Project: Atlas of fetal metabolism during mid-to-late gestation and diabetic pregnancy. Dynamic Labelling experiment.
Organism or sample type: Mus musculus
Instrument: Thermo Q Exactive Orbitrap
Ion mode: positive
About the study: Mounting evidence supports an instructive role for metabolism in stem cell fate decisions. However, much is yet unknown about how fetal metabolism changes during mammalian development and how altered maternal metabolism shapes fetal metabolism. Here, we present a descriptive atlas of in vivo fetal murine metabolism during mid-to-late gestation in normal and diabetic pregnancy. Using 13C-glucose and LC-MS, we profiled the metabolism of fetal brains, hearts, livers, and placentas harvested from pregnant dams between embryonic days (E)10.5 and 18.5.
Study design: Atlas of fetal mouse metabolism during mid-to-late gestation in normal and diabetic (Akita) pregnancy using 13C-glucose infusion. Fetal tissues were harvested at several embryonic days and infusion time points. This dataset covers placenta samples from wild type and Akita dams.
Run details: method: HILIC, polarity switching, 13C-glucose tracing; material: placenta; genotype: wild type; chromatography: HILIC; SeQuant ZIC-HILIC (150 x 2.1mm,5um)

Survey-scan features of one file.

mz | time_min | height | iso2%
262.912 | 17.87 | 3.0e3 | -
155.118 | 17.87 | 2.6e3 | -
332.184 | 17.87 | 2.6e3 | -
136.021 | 17.93 | 5.1e4 | -
300.897 | 17.93 | 1.5e4 | -
193.158 | 17.93 | 3.8e3 | -
462.818 | 17.93 | 3.4e3 | -
120.081 | 17.93 | 3.3e3 | -
79.024 | 17.93 | 3.2e3 | -
96.045 | 17.93 | 2.6e3 | -
303.902 | 17.93 | 2.6e3 | -
212.033 | 17.98 | 3.3e4 | -
212.164 | 17.98 | 5.0e3 | -
344.888 | 17.98 | 4.6e3 | -
440.874 | 17.98 | 3.1e3 | -
83.086 | 17.98 | 3.1e3 | -
213.184 | 17.98 | 3.1e3 | -
463.146 | 17.98 | 3.0e3 | -
172.169 | 17.98 | 3.0e3 | -
147.076 | 17.98 | 2.8e3 | -
460.822 | 18.04 | 9.8e3 | -
112.116 | 18.04 | 5.3e3 | -
282.278 | 18.04 | 3.5e3 | -
231.133 | 18.04 | 3.2e3 | -
484.837 | 18.04 | 2.7e3 | -
423.864 | 18.04 | 2.7e3 | -
254.174 | 18.04 | 2.3e3 | -
213.094 | 18.10 | 2.0e4 | -
298.922 | 18.10 | 4.9e3 | -
126.054 | 18.10 | 3.8e3 | -
199.096 | 18.10 | 2.9e3 | -
322.866 | 18.10 | 2.9e3 | -
210.185 | 18.10 | 2.6e3 | -
164.920 | 18.16 | 3.5e3 | -
162.953 | 18.16 | 3.5e3 | -
187.096 | 18.16 | 3.0e3 | -
462.855 | 18.16 | 2.8e3 | -
130.032 | 18.16 | 2.6e3 | -
141.127 | 18.16 | 2.4e3 | -
215.076 | 18.21 | 5.2e3 | -
110.105 | 18.21 | 4.2e3 | -
478.833 | 18.21 | 3.7e3 | -
99.081 | 18.21 | 3.1e3 | -
186.149 | 18.21 | 3.1e3 | -
300.884 | 18.27 | 5.8e3 | -
171.101 | 18.27 | 3.5e3 | -
171.120 | 18.27 | 2.9e3 | -
120.024 | 18.33 | 6.3e4 | -
439.840 | 18.33 | 4.9e3 | -
271.143 | 18.33 | 3.4e3 | -
354.209 | 18.33 | 3.2e3 | -
141.066 | 18.33 | 2.9e3 | -
122.081 | 18.38 | 1.0e4 | -
143.070 | 18.38 | 3.0e3 | -
209.060 | 18.38 | 2.9e3 | -
165.091 | 18.38 | 2.6e3 | -
243.936 | 18.44 | 3.9e3 | -
116.107 | 18.44 | 3.6e3 | -
379.899 | 18.44 | 3.2e3 | -
102.128 | 18.44 | 2.9e3 | -
317.933 | 18.44 | 2.9e3 | -
126.054 | 18.50 | 4.0e3 | -
149.132 | 18.50 | 3.2e3 | -
528.828 | 18.50 | 2.8e3 | -
344.889 | 18.55 | 5.3e3 | -
198.123 | 18.55 | 4.6e3 | -
335.944 | 18.55 | 3.7e3 | -
314.178 | 18.55 | 3.4e3 | -
98.984 | 18.55 | 3.1e3 | -
85.065 | 18.55 | 3.1e3 | -
152.070 | 18.55 | 3.0e3 | -
462.855 | 18.55 | 2.7e3 | -
254.063 | 18.55 | 2.6e3 | -
95.061 | 18.61 | 6.9e4 | -
209.154 | 18.67 | 3.3e3 | -
202.068 | 18.73 | 1.5e4 | -
118.069 | 18.73 | 3.8e3 | -
162.953 | 18.73 | 3.4e3 | -
240.943 | 18.73 | 2.9e3 | -
167.143 | 18.73 | 2.8e3 | -
149.096 | 18.73 | 2.6e3 | -
152.107 | 18.73 | 2.5e3 | -
95.061 | 18.79 | 7.3e4 | -
136.021 | 18.79 | 5.3e4 | -
438.840 | 18.79 | 2.2e4 | -
378.874 | 18.79 | 1.9e4 | -
422.863 | 18.79 | 1.5e4 | -
404.858 | 18.79 | 4.5e3 | -
251.200 | 18.79 | 3.0e3 | -
232.040 | 18.79 | 2.9e3 | -
126.055 | 18.84 | 4.3e3 | -
158.165 | 18.84 | 3.4e3 | -
262.143 | 18.84 | 2.6e3 | -
206.943 | 18.90 | 3.5e3 | -
100.076 | 18.95 | 5.7e4 | -
188.167 | 18.95 | 7.1e3 | -
112.076 | 18.95 | 5.6e3 | -
158.096 | 18.95 | 3.5e3 | -
232.165 | 19.01 | 4.4e4 | 10
117.102 | 19.01 | 1.5e4 | -
